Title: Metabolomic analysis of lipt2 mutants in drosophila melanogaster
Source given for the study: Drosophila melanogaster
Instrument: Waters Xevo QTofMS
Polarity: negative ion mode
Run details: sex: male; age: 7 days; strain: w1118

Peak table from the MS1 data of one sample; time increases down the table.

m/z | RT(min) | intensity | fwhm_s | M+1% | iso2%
188.969 | 1.94 | 6.1e0 | 7 | - | -
230.957 | 2.00 | 3.0e0 | 5 | - | -
89.028 | 2.02 | 4.1e0 | 9 | - | -
253.065 | 2.03 | 6.1e0 | 6 | - | -
184.001 | 2.04 | 2.0e0 | 6 | - | -
244.964 | 2.06 | 7.1e0 | 8 | - | -
192.958 | 2.08 | 4.1e0 | 6 | - | -
146.039 | 2.11 | 2.0e0 | 8 | - | -
188.971 | 2.12 | 5.1e0 | 6 | - | -
156.100 | 2.15 | 6.1e0 | 7 | - | -
157.991 | 2.17 | 5.1e0 | 6 | - | -
105.020 | 2.18 | 2.0e0 | 6 | - | -
87.012 | 2.19 | 8.1e0 | 5 | - | -
89.023 | 2.19 | 3.9e0 | 15 | - | -
201.028 | 2.20 | 6.1e0 | 8 | - | -
221.009 | 2.20 | 3.7e0 | 3 | - | -
128.965 | 2.22 | 6.1e0 | 8 | - | -
128.955 | 2.24 | 8.1e0 | 13 | - | -
174.949 | 2.25 | 2.0e0 | 14 | - | -
188.975 | 2.27 | 1.1e1 | 9 | - | -
192.966 | 2.27 | 2.0e0 | 6 | - | -
244.969 | 2.28 | 7.1e0 | 6 | - | -
259.022 | 2.32 | 5.1e0 | 4 | - | -
142.023 | 2.33 | 1.1e1 | 7 | - | -
223.020 | 2.38 | 2.0e0 | 7 | - | -
355.067 | 2.39 | 6.1e0 | 5 | - | -
60.015 | 2.40 | 5.1e0 | 9 | - | -
116.973 | 2.41 | 2.0e0 | 4 | - | -
158.988 | 2.45 | 4.1e0 | 6 | - | -
91.003 | 2.46 | 4.1e0 | 6 | - | -
142.022 | 2.52 | 9.1e0 | 4 | - | -
355.060 | 2.52 | 3.0e0 | 5 | - | -
102.959 | 2.52 | 2.0e0 | 8 | - | -
128.000 | 2.53 | 5.1e0 | 6 | - | -
299.012 | 2.54 | 6.1e0 | 5 | - | -
284.996 | 2.55 | 5.1e0 | 8 | - | -
242.971 | 2.56 | 7.7e0 | 8 | - | -
218.011 | 2.61 | 1.0e1 | 8 | - | -
142.021 | 2.62 | 7.3e0 | 6 | - | -
244.970 | 2.64 | 7.1e0 | 9 | - | -
